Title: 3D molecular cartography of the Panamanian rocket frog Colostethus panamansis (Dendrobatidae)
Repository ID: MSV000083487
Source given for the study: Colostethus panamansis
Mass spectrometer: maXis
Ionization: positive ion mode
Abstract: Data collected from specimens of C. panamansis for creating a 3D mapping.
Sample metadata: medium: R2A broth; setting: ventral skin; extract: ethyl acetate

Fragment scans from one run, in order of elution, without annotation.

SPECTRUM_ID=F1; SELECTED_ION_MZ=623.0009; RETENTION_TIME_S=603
MZ	norm. int.
269.936	0.048
287.947	0.065
289.945	0.069
291.941	0.051
331.954	0.102
351.958	0.085
353.956	0.043
393.970	0.235
413.975	0.160
415.974	0.118
455.987	0.196
457.983	0.078
475.995	0.233
477.990	0.394
478.992	0.046
540.005	1.000
541.006	0.133
558.015	0.319

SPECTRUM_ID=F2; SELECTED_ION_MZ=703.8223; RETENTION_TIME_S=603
MZ	norm. int.
124.077	0.042
126.054	0.056
136.076	0.093
173.092	0.127
186.088	0.042
240.097	0.060
264.229	0.072
265.236	0.046
284.125	0.048
292.227	0.300
301.151	0.129
302.148	0.067
310.236	1.000
311.240	0.253
348.156	0.065
349.161	0.047
459.212	0.102
459.714	0.052
468.214	0.067
494.316	0.044
570.256	0.046

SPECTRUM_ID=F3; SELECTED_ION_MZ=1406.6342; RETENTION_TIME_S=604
MZ	norm. int.
301.149	0.054
384.186	0.078
476.314	0.046
900.388	0.090
917.416	0.179
918.415	0.167
919.403	0.047
935.430	0.618
936.424	0.260
937.429	0.107
1097.481	0.183
1098.494	0.075
1099.497	0.044
1226.644	0.189
1227.648	0.146
1228.647	0.084
1244.659	1.000
1245.659	0.753
1246.669	0.271
1247.662	0.061

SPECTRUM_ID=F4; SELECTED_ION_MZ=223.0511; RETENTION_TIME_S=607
MZ	norm. int.
116.978	0.134
123.108	0.099
133.024	0.137
135.080	0.109
136.086	0.101
155.998	0.098
160.122	0.102
169.033	0.160
183.123	0.094
191.000	0.720
191.998	0.213
203.025	0.123
204.081	0.149
207.031	0.504
207.077	0.116
209.009	1.000
210.020	0.124
212.998	0.098

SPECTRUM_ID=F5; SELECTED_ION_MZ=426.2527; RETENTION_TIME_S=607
MZ	norm. int.
199.087	0.057
283.218	0.103
311.212	0.406
312.213	0.090
329.220	1.000
330.224	0.228

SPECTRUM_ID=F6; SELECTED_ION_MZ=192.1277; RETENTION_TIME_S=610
MZ	norm. int.
105.072	0.043
109.065	0.042
118.060	0.052
119.050	1.000
120.055	0.160
135.044	0.119
151.941	0.044

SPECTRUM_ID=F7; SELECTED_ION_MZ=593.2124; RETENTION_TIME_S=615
MZ	norm. int.
124.039	0.117
163.085	0.263
195.036	0.111
233.137	0.114
253.273	0.099
320.186	0.100
324.125	0.143
363.161	0.296
364.176	0.109
365.128	0.252
375.923	0.124
376.185	1.000
377.181	0.155
377.244	0.100
396.310	0.107
411.148	0.108
415.207	0.189
448.181	0.191
455.262	0.140
476.164	0.151
477.173	0.150
494.172	0.705
495.179	0.124
499.251	0.239
514.269	0.318
515.291	0.158
547.265	0.218
553.270	0.108

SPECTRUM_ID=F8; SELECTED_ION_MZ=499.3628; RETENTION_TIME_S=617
MZ	norm. int.
147.091	1.000
148.093	0.097

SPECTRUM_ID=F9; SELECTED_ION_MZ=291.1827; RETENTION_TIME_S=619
MZ	norm. int.
97.064	0.129
111.120	0.069
121.058	0.054
121.105	0.153
133.104	0.052
135.115	0.163
147.077	0.063
149.129	0.077
150.139	0.052
163.049	0.050
165.162	0.063
171.117	0.079
175.032	0.052
177.091	0.073
178.086	0.070
189.058	0.058
191.178	0.047
209.185	0.072
218.094	0.054
245.190	0.620
246.193	0.072
247.171	0.085
255.184	0.084
268.158	0.059
273.188	1.000
274.194	0.184
275.183	0.049
289.144	0.072

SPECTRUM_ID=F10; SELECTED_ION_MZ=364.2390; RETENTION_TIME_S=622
MZ	norm. int.
109.040	0.107
135.116	0.064
147.092	0.085
152.087	0.060
158.055	0.064
163.107	0.052
179.062	0.057
179.106	0.065
209.069	0.071
212.098	0.064
219.103	0.101
221.203	0.128
222.213	0.052
249.196	1.000
250.198	0.116
251.202	0.052
263.183	0.058
267.205	0.370
282.281	0.069
307.141	0.052
318.163	0.057
318.251	0.081
329.231	0.082
362.222	0.071
362.374	0.121

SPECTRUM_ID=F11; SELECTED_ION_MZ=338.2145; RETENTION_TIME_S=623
MZ	norm. int.
98.059	0.042
101.067	0.040
138.055	0.094
138.092	0.062
140.069	0.196
150.048	0.047
152.067	0.087
165.056	0.043
166.049	0.122
166.085	0.096
167.051	0.066
182.078	0.058
184.060	1.000
185.063	0.042
190.084	0.053
194.086	0.112
204.100	0.059
218.118	0.112
220.134	0.047
229.008	0.044
236.133	0.056
276.230	0.080
292.223	0.045
302.212	0.100
303.222	0.044
320.221	0.623
321.226	0.141
322.230	0.043

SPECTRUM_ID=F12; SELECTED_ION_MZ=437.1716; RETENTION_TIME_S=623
MZ	norm. int.
125.063	0.281
135.115	0.254
141.073	0.254
147.072	0.409
147.092	1.000
152.068	0.254
165.094	0.355
166.043	0.310
175.037	0.254
184.062	0.651
192.990	0.278
205.048	0.272
215.055	0.298
224.121	0.272
237.141	0.263
248.080	0.233
251.122	0.307
274.175	0.298
292.190	0.328
299.124	0.236
311.146	0.343
321.176	0.233
325.224	0.281
357.998	0.254
377.010	0.239
391.121	0.248
404.337	0.391
434.116	0.293
